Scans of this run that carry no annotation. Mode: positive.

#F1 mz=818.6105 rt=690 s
818.6119[100.00%]  445.2679[1.34%]
405.2974[0.89%]  57.0693[2.88%]

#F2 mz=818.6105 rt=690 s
818.6094[100.00%]  622.4252[8.90%]
522.3036[7.79%]  494.3091[11.13%]
390.3929[7.06%]  390.3339[25.90%]
314.2494[10.48%]  299.2325[5.69%]
298.1247[6.83%]  278.2051[10.06%]
203.0526[7.03%]  202.0465[9.16%]
185.0409[8.46%]  124.0350[9.30%]
113.0193[19.40%]  96.0124[10.94%]
95.0092[6.20%]  84.0180[14.03%]

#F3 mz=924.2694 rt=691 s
544.1930[4.69%]  462.9408[6.14%]
355.0667[23.01%]  344.0143[4.71%]
341.0169[30.54%]  324.9839[6.28%]
284.0455[7.64%]  281.0513[36.45%]
268.9965[11.82%]  268.0003[7.17%]
267.0001[29.17%]  224.0607[4.65%]
223.0632[16.13%]  221.0850[10.14%]
207.0320[18.32%]  147.0648[21.01%]
74.0492[22.83%]  73.0468[100.00%]

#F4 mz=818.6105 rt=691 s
818.6124[100.00%]  504.2873[0.79%]

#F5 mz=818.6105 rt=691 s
818.6115[100.00%]  639.5424[2.26%]
617.4749[0.51%]  617.4418[1.79%]
541.4144[1.13%]  522.3078[0.94%]
495.4375[0.50%]  460.3726[2.06%]
390.3265[0.96%]  309.2687[1.51%]
127.0951[1.17%]

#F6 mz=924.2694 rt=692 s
892.2208[14.99%]  890.2279[21.19%]
519.1368[10.75%]  447.1101[14.69%]
446.1212[20.30%]  445.1243[55.37%]
431.0822[20.28%]  430.0850[9.48%]
429.0871[40.48%]  374.0940[11.35%]
373.0969[18.76%]  372.1054[28.05%]
371.1004[100.00%]  355.0695[22.78%]
341.0150[25.29%]  313.1724[9.99%]
298.0827[15.71%]  281.0489[27.91%]

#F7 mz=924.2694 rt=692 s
599.3425[8.78%]  596.1899[8.64%]
429.0893[11.36%]  372.1029[22.12%]
371.1001[18.43%]  357.0670[9.99%]
356.0688[33.50%]  355.0691[100.00%]
342.0240[20.79%]  341.0166[22.18%]
283.0566[8.86%]  281.0520[24.22%]
268.9951[8.64%]  266.9973[22.16%]
223.0620[15.53%]  207.0302[25.07%]
147.0650[18.59%]  83.0867[16.05%]

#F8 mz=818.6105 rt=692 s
818.6095[100.00%]  803.7698[0.78%]
685.6540[0.99%]  639.2056[1.33%]
588.2844[2.49%]  408.3643[1.38%]
221.1298[3.65%]  185.0394[2.96%]

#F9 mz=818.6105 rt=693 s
818.6113[100.00%]  643.4682[5.05%]
637.4431[1.43%]  506.3774[1.72%]
343.2009[5.02%]  223.2414[3.64%]
123.0770[3.43%]

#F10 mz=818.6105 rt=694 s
818.6105[100.00%]  803.5994[8.42%]
656.5519[4.84%]  622.4274[10.76%]
540.3431[18.47%]  495.3140[22.79%]
494.3100[7.38%]  476.3797[4.99%]
461.3778[2.85%]  391.3272[7.57%]
390.3318[25.32%]  325.2716[5.28%]
259.2454[4.27%]  185.0431[5.88%]
127.0362[19.92%]  120.0179[29.88%]
97.1009[4.15%]  95.0094[18.54%]

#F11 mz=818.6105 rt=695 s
818.6114[100.00%]  787.4296[1.28%]
774.7045[1.84%]  616.9500[2.57%]
519.3180[4.93%]  479.0821[2.20%]
477.2774[1.53%]  339.2892[3.29%]
301.1935[1.56%]

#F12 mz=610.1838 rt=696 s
610.1830[5.96%]  426.9135[4.51%]
417.0321[5.38%]  416.0357[4.28%]
400.9832[7.46%]  358.0677[5.43%]
357.0659[19.62%]  356.0708[45.24%]
355.0688[100.00%]  309.2798[6.57%]
295.1021[9.01%]  283.0470[5.83%]
281.0515[41.19%]  266.9988[11.21%]
222.0875[4.24%]  221.0844[18.96%]
147.0644[10.06%]  73.0459[20.65%]

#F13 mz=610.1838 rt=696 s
403.9743[9.11%]  402.9807[18.85%]
401.9835[9.17%]  400.9934[5.07%]
355.0671[11.44%]  283.0497[11.98%]
282.0549[5.03%]  281.0497[19.02%]
268.9975[13.72%]  268.0018[5.55%]
266.9970[38.28%]  222.0850[5.20%]
221.0835[55.03%]  147.0660[35.84%]
109.1010[7.33%]  75.0424[7.02%]
74.0490[13.02%]  73.0465[100.00%]

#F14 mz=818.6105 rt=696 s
818.6124[100.00%]  744.7665[3.60%]
699.4092[6.98%]  467.3943[1.68%]
378.1627[5.76%]  235.2027[2.52%]

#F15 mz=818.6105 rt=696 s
818.6104[100.00%]  805.9230[1.57%]
647.4957[2.31%]  495.3072[3.61%]
494.3018[1.59%]  391.0387[5.41%]
376.3163[1.15%]  299.2834[3.16%]
133.0872[1.14%]

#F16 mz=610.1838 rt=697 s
610.1926[6.93%]  577.1157[5.02%]
417.0346[3.73%]  416.0399[5.33%]
401.9810[4.10%]  358.0680[4.64%]
357.0700[15.97%]  356.0695[34.38%]
355.0698[100.00%]  297.0804[3.86%]
282.0498[4.60%]  281.0505[29.05%]
266.9973[6.69%]  222.0795[5.45%]
221.0841[21.17%]  156.0750[3.07%]
147.0666[9.53%]  73.0456[4.02%]

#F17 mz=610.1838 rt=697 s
400.9844[9.93%]  357.0624[7.42%]
355.0724[15.50%]  327.9675[14.14%]
326.9669[7.78%]  283.0499[8.46%]
282.0520[11.38%]  281.0497[55.96%]
268.9983[10.71%]  267.9976[8.95%]
266.9992[36.96%]  222.0846[9.66%]
221.0833[54.83%]  207.0286[6.96%]
148.0683[10.81%]  147.0655[20.90%]
95.0833[7.45%]  73.0466[100.00%]

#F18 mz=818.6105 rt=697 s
818.6122[100.00%]  614.4182[6.58%]
533.4498[2.10%]  388.3906[2.65%]
324.6963[2.28%]

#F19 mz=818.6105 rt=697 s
818.6070[100.00%]  804.5322[1.69%]
781.1115[6.16%]  755.5978[3.73%]
686.6337[10.66%]  655.5417[1.61%]
630.5523[8.85%]  521.4171[2.92%]
495.3089[5.37%]  390.3299[7.50%]
308.2227[6.46%]  251.0532[2.26%]
196.1217[9.15%]  85.0996[12.19%]

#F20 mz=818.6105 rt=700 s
818.6150[100.00%]  816.6058[7.14%]
548.3655[7.60%]  536.4898[4.58%]
391.3340[4.51%]  343.1996[3.52%]
297.1778[3.79%]

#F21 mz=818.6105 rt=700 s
818.6134[100.00%]  683.4261[4.68%]
656.5521[0.96%]  577.3746[9.48%]
546.3889[3.98%]  390.3311[7.75%]

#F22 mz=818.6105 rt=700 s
818.6169[100.00%]  800.6178[10.83%]
639.5676[25.71%]  508.3145[14.28%]
494.3022[5.95%]  434.2974[8.93%]
407.2161[17.83%]  404.3506[13.72%]
393.3394[7.00%]  391.3346[20.10%]
390.3318[17.32%]  376.3131[11.33%]
167.0328[20.29%]  119.0889[14.26%]
113.0209[7.74%]  107.0830[8.12%]
84.0183[40.21%]  69.0696[37.89%]

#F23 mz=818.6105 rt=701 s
818.6105[100.00%]  801.8120[1.77%]
782.3945[2.03%]  756.5886[4.16%]
659.4766[10.30%]  564.4654[3.17%]
390.3374[8.44%]

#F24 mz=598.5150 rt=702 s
598.5168[100.00%]  596.0591[1.78%]
464.3301[3.87%]  390.3368[3.70%]
275.2410[3.86%]  271.1687[3.55%]
97.1007[11.39%]

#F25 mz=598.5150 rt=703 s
598.5151[100.00%]  583.4373[6.86%]
582.4938[6.70%]  419.3357[3.12%]
311.2320[7.05%]  305.2402[1.55%]
257.1855[4.72%]  221.1273[6.68%]
133.0836[6.25%]  74.0956[9.40%]

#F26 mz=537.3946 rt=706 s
537.3955[100.00%]  126.0763[2.60%]

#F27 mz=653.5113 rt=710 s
653.6714[4.76%]  653.5142[100.00%]
653.4659[2.92%]

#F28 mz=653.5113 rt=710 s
269.2509[26.83%]  242.2826[43.36%]
120.0880[60.79%]  71.0845[100.00%]

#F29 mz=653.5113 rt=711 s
653.5095[100.00%]  411.3513[7.27%]
358.9756[17.00%]  143.0420[20.43%]
119.0887[7.00%]

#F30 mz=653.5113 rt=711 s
653.5120[100.00%]  553.2885[17.25%]
389.2632[35.08%]  351.2859[17.63%]

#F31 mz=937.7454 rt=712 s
937.7447[100.00%]  920.9186[6.42%]
811.1700[3.76%]  660.8060[5.02%]
640.4905[6.41%]  639.4883[3.20%]
607.4980[7.62%]  301.2165[13.81%]

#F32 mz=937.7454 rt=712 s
937.7434[100.00%]  890.6324[5.26%]
812.6120[4.74%]  662.2276[7.85%]
658.5034[3.44%]  657.5118[13.24%]
641.5215[2.70%]  640.4984[24.30%]
639.4919[27.88%]  611.4366[3.08%]
544.3776[5.98%]  365.9573[3.07%]
326.1725[2.59%]  321.2441[4.37%]
311.2926[7.67%]  297.9861[9.04%]
263.2381[11.54%]  81.0685[12.38%]

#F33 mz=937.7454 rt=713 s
937.7462[100.00%]  724.4786[4.39%]
683.4325[4.61%]  174.0848[15.56%]
128.1255[5.09%]

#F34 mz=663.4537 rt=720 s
628.5598[3.25%]  552.3323[4.85%]
551.3259[23.41%]  497.2693[11.79%]
496.2701[50.73%]  495.2663[100.00%]
441.2108[7.01%]  440.2064[18.76%]
439.2025[64.16%]  439.1412[2.50%]
384.1449[3.68%]  383.1393[14.53%]
363.1685[2.83%]  327.0805[7.73%]
152.0607[3.58%]  89.0583[4.46%]
57.0697[33.86%]

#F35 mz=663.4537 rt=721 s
607.3950[4.23%]  554.3428[4.01%]
552.3319[8.92%]  551.3234[7.82%]
497.2761[6.01%]  496.2705[47.12%]
495.2656[100.00%]  441.2075[6.30%]
440.2057[43.70%]  439.2023[57.71%]
383.1433[20.04%]  363.1681[4.81%]
311.2869[4.67%]  310.3070[5.15%]
251.0418[7.66%]  148.1223[3.63%]
116.0524[7.84%]  57.0704[14.93%]

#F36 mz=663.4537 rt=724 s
629.5717[4.18%]  624.5789[10.16%]
554.3471[5.19%]  552.6532[2.23%]
551.3262[26.27%]  498.2810[4.96%]
497.2759[13.73%]  497.0019[4.17%]
496.2690[25.10%]  495.2641[100.00%]
440.2043[45.85%]  439.2032[74.80%]
384.1418[9.81%]  383.1433[17.49%]
327.0732[12.57%]  308.1149[8.98%]
273.1866[4.97%]  57.0693[31.13%]

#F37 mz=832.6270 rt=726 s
832.6248[100.00%]  652.5524[14.31%]
637.4453[15.39%]  584.4016[16.96%]
504.2944[18.66%]  495.3100[15.42%]
494.3071[28.27%]  405.3528[44.48%]
404.3506[32.10%]  341.0177[17.13%]
281.0491[12.72%]  266.9964[18.13%]
207.0330[17.43%]  138.0899[17.32%]
138.0520[12.17%]  125.0409[12.61%]
68.9958[10.86%]  55.0548[11.11%]

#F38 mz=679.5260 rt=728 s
679.5256[100.00%]  556.3293[5.80%]

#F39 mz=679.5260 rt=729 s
679.5243[100.00%]  679.4738[13.85%]

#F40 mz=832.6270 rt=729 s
832.6259[100.00%]  693.4850[2.07%]
533.4133[3.24%]  429.0915[2.97%]
405.3450[5.38%]  384.2402[5.11%]
356.0714[2.27%]  355.0696[6.04%]
281.0510[5.14%]  280.1754[2.76%]
267.2710[7.90%]  235.2056[5.08%]
183.1165[3.68%]  157.0984[3.19%]
107.0833[5.48%]  106.9895[2.42%]
97.0628[3.53%]  74.0495[2.53%]

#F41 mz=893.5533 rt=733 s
893.5543[100.00%]  866.8723[11.30%]
861.5050[3.41%]  826.6318[8.90%]
804.5356[2.81%]  782.6115[7.40%]
649.6070[8.11%]  617.2499[0.86%]
616.2496[10.11%]  615.2367[7.22%]
614.2327[5.55%]  584.2345[3.31%]
583.2281[5.22%]  539.2413[19.69%]

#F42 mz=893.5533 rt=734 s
862.9335[7.99%]  637.4701[10.47%]
616.2953[6.18%]  616.2646[12.22%]
616.2354[6.28%]  615.2421[60.79%]
614.2378[24.56%]  594.5159[6.55%]
583.2003[5.69%]  554.2061[6.14%]
553.2012[6.85%]  542.2521[7.84%]
540.2446[50.93%]  539.2449[100.00%]
528.2089[9.45%]  400.9839[11.60%]
277.2159[6.30%]  59.0493[10.38%]

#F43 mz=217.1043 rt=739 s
217.1010[92.13%]  190.1039[100.00%]
125.0809[83.71%]

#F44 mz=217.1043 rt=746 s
217.1039[100.00%]  199.1005[3.74%]
199.0761[41.72%]  147.0056[71.68%]

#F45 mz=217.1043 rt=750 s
217.1027[100.00%]  178.8436[5.62%]
144.0795[3.10%]  137.0822[20.18%]

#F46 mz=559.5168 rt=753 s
559.5222[100.00%]  520.5910[28.20%]
487.2431[8.31%]  418.4113[7.03%]
269.2437[13.43%]  233.1295[42.55%]
207.0970[38.04%]  174.1372[3.49%]
170.1137[4.77%]  165.1658[14.34%]

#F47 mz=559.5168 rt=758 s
559.5168[100.00%]  326.3509[0.76%]

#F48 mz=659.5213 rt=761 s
659.5219[100.00%]  644.4661[2.35%]
607.3980[1.57%]  576.5056[1.62%]
551.3302[1.03%]  521.4839[1.75%]
263.1660[3.96%]  201.1304[1.62%]

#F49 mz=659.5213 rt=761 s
659.5196[100.00%]  495.2670[9.31%]
350.2795[8.09%]  311.2909[10.27%]
87.0431[22.74%]  69.0683[6.59%]

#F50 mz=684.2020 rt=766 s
433.0759[7.06%]  415.0393[5.69%]
355.0715[14.01%]  343.0146[10.31%]
342.0212[25.37%]  341.0192[73.97%]
326.9665[6.49%]  309.2747[8.23%]
281.0495[25.61%]  269.0004[10.70%]
266.9965[9.41%]  222.0821[17.42%]
221.0816[25.49%]  208.0338[12.25%]
207.0328[27.47%]  147.0645[60.89%]
74.0469[7.67%]  73.0465[100.00%]

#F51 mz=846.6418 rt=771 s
846.6399[100.00%]  818.5031[4.00%]
666.5817[3.32%]  605.4791[4.69%]
497.3275[4.65%]  371.1604[5.04%]
324.3145[3.75%]  301.1545[9.46%]
289.1622[3.30%]  285.1584[4.06%]
272.1554[6.26%]  261.2588[7.54%]
239.1346[5.91%]  193.1008[8.48%]
183.1166[12.32%]  181.1706[5.38%]
155.1052[3.64%]  96.0164[6.56%]

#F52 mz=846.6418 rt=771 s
846.6423[100.00%]  744.5490[11.76%]
597.4185[13.17%]  522.2914[17.75%]
496.3124[16.48%]  418.3712[15.43%]
365.1840[21.81%]  347.3296[27.61%]
298.1214[34.94%]  296.1446[37.13%]
233.1371[8.46%]  187.1459[21.90%]
186.0525[47.19%]  175.0718[32.06%]
154.0477[33.45%]  113.0166[11.54%]
112.0111[26.39%]  100.1103[33.84%]

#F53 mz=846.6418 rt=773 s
846.6393[100.00%]  774.1505[0.92%]
756.6191[2.76%]  684.5818[7.42%]
667.5824[3.59%]  611.4366[2.23%]
607.6104[1.06%]  399.2586[2.26%]
366.2135[2.16%]  283.2606[10.04%]
270.9744[10.39%]  265.1539[5.94%]
263.2356[10.06%]  238.9740[0.94%]
233.1491[8.87%]  187.1114[3.06%]
95.0844[12.61%]

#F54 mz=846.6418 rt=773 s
846.6416[100.00%]  666.5715[4.47%]
651.4687[6.54%]  523.4659[4.37%]
494.3019[4.29%]  418.3599[11.40%]
338.1957[8.02%]  299.2352[4.75%]
275.1445[16.15%]  245.1392[7.51%]
245.0756[2.97%]  243.1156[15.12%]
235.1264[4.05%]  231.0427[20.54%]
157.0455[24.19%]  143.0827[35.25%]
113.0183[35.21%]  97.0643[19.86%]

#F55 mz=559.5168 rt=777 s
559.5154[100.00%]  557.8934[2.01%]

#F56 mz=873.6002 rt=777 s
873.5992[100.00%]  835.1721[10.72%]
781.5590[1.23%]  781.5376[4.83%]
621.4014[2.16%]  607.3195[1.82%]
606.4888[3.88%]  604.9031[3.70%]
554.1335[1.23%]  535.1615[2.61%]
520.4682[8.15%]  495.1376[9.44%]
325.2202[4.98%]  283.0439[1.26%]
269.3008[1.78%]  255.1379[9.62%]
237.2220[11.03%]  155.1084[2.40%]

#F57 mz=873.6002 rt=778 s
873.5984[100.00%]  871.5715[9.66%]
830.6057[7.58%]  782.5376[6.08%]
781.5439[9.39%]  738.5961[5.75%]
597.4182[4.14%]  589.3603[5.94%]
507.2629[4.77%]  500.2454[9.86%]
481.2721[6.09%]  315.1935[5.84%]
199.0728[5.99%]  197.0787[7.95%]
177.0908[8.36%]  163.1091[15.25%]
155.1065[8.18%]  81.0721[4.65%]

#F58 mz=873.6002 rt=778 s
873.6044[83.74%]  720.4943[51.27%]
689.4517[34.16%]  618.3586[81.93%]
617.3542[64.31%]  521.2935[37.18%]
339.1920[51.32%]  311.1625[44.75%]
297.1469[88.62%]  284.1031[35.03%]
276.1537[38.16%]  273.1424[53.37%]
197.0773[49.29%]  177.0876[100.00%]
135.0621[57.37%]  133.1038[50.10%]
113.0950[39.89%]  97.0662[63.38%]

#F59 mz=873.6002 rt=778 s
873.5986[100.00%]  830.6217[2.31%]
827.5702[5.03%]  741.7908[0.77%]
631.4852[10.12%]  605.5819[1.12%]
593.4771[2.09%]  514.1442[3.53%]
495.1538[4.86%]  493.1495[1.28%]
421.1259[1.26%]  345.1224[2.49%]
285.0971[2.09%]  281.0497[3.34%]
252.9397[1.28%]  155.1057[6.59%]
135.0618[3.41%]

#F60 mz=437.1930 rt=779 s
437.1892[100.00%]  391.2241[1.93%]
156.1098[6.33%]  125.1290[8.67%]

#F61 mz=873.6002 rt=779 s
873.5977[100.00%]  871.5741[3.04%]
737.3887[2.69%]  682.3462[1.03%]
609.4857[2.17%]  284.1042[9.51%]
283.1026[1.36%]  282.0504[1.30%]
209.0823[2.34%]  135.0604[3.09%]
119.0299[1.04%]  87.0441[6.95%]

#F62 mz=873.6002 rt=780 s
873.5969[100.00%]  830.6072[6.92%]
782.5380[7.09%]  781.5387[10.55%]
719.4916[6.62%]  675.5149[4.46%]
503.4061[4.70%]  495.2740[10.38%]
329.0351[6.72%]  309.2727[5.50%]
272.0974[11.24%]  225.0854[7.99%]
207.0355[6.86%]  193.1680[6.94%]
151.0424[13.78%]  135.1140[6.17%]
123.1180[6.62%]  69.0684[10.17%]

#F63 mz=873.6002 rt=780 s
873.5962[59.91%]  781.5367[59.18%]
720.5015[50.73%]  719.5028[57.37%]
496.2437[35.77%]  371.1907[37.60%]
343.0637[42.48%]  339.1949[39.62%]
311.2818[55.37%]  287.1575[35.40%]
282.0529[50.15%]  281.0484[39.67%]
274.1526[37.45%]  177.0879[35.69%]
177.0732[50.83%]  136.0630[49.02%]
135.0623[100.00%]  121.1002[65.72%]

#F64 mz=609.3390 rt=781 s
609.3388[100.00%]  569.2822[10.31%]

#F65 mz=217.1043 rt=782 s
201.0737[37.74%]  189.1185[5.47%]
189.0879[100.00%]  130.6416[13.10%]

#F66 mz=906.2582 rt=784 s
606.5496[13.89%]  605.5507[16.94%]
430.0869[21.57%]  429.0881[58.94%]
357.0675[30.88%]  356.0688[60.06%]
355.0692[77.59%]  342.0158[19.95%]
341.0156[81.93%]  295.1020[14.43%]
283.0490[17.92%]  281.0503[60.45%]
266.9976[15.33%]  222.0850[13.44%]
221.0844[100.00%]  208.0293[14.03%]
207.0328[40.31%]  73.0463[48.39%]

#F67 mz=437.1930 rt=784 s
437.1900[100.00%]  240.1466[17.30%]
239.1407[19.51%]  133.0874[11.75%]

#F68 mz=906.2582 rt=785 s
906.2588[61.33%]  711.0909[7.73%]
503.1050[14.14%]  431.0870[26.78%]
430.0910[53.52%]  429.0873[94.43%]
369.1184[8.69%]  358.0751[7.81%]
357.0688[21.86%]  356.0704[15.87%]
355.0695[100.00%]  341.0141[16.59%]
296.1013[8.56%]  295.1032[7.26%]
281.0504[16.98%]  223.0831[10.51%]
222.0824[12.15%]  221.0856[28.08%]

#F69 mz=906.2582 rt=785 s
430.0865[19.45%]  429.0877[49.00%]
415.0370[24.60%]  357.0681[25.15%]
356.0712[30.35%]  355.0703[100.00%]
342.0172[12.70%]  341.0179[46.36%]
283.0473[10.50%]  282.0481[16.43%]
281.0502[40.65%]  266.9960[25.73%]
223.0787[21.81%]  221.0835[86.43%]
208.0326[10.86%]  207.0317[30.03%]
147.0636[24.60%]  73.0465[56.40%]

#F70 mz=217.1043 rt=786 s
189.0901[83.20%]  81.0683[57.32%]
67.0753[2.96%]  67.0422[100.00%]
56.0498[96.58%]

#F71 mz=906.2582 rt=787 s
430.0894[21.74%]  429.0884[55.96%]
415.0361[13.84%]  357.0661[20.83%]
356.0708[50.39%]  355.0686[100.00%]
343.0133[14.60%]  342.0190[28.27%]
341.0167[76.81%]  295.1013[20.79%]
282.0535[15.05%]  281.0506[80.13%]
266.9968[14.51%]  222.0841[22.85%]
221.0838[81.98%]  207.0312[42.24%]
147.0645[64.36%]  73.0468[57.81%]

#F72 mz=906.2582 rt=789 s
431.0872[14.49%]  430.0856[29.83%]
429.0882[41.04%]  415.0365[13.67%]
400.9828[23.10%]  358.0605[10.27%]
357.0684[16.74%]  356.0704[40.26%]
355.0709[100.00%]  343.0157[22.11%]
342.0157[34.84%]  341.0169[61.57%]
281.0501[52.34%]  266.9974[17.80%]
221.0836[72.22%]  207.0294[34.33%]
147.0656[48.39%]  73.0463[70.70%]

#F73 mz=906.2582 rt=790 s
400.9826[12.35%]  355.0688[21.03%]
342.0199[15.12%]  341.0175[33.50%]
326.9664[8.79%]  282.0521[12.87%]
281.0498[35.99%]  268.9968[8.81%]
267.9974[9.23%]  266.9985[22.89%]
222.0850[14.67%]  221.0835[37.99%]
209.0293[6.32%]  208.0342[7.26%]
207.0313[24.56%]  148.0642[9.15%]
147.0650[53.86%]  73.0468[100.00%]

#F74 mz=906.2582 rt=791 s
430.0881[24.32%]  429.0892[32.10%]
400.9823[13.64%]  357.0693[11.42%]
356.0700[26.34%]  355.0690[100.00%]
343.0147[13.71%]  342.0168[18.81%]
341.0177[63.18%]  295.1023[11.06%]
282.0508[13.46%]  281.0506[47.19%]
267.0000[18.74%]  222.0841[18.21%]
221.0837[70.36%]  207.0319[31.67%]
147.0648[50.73%]  73.0469[48.32%]

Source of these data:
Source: Tunicata
Acquired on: 6545 Q-TOF LC/MS
Preparation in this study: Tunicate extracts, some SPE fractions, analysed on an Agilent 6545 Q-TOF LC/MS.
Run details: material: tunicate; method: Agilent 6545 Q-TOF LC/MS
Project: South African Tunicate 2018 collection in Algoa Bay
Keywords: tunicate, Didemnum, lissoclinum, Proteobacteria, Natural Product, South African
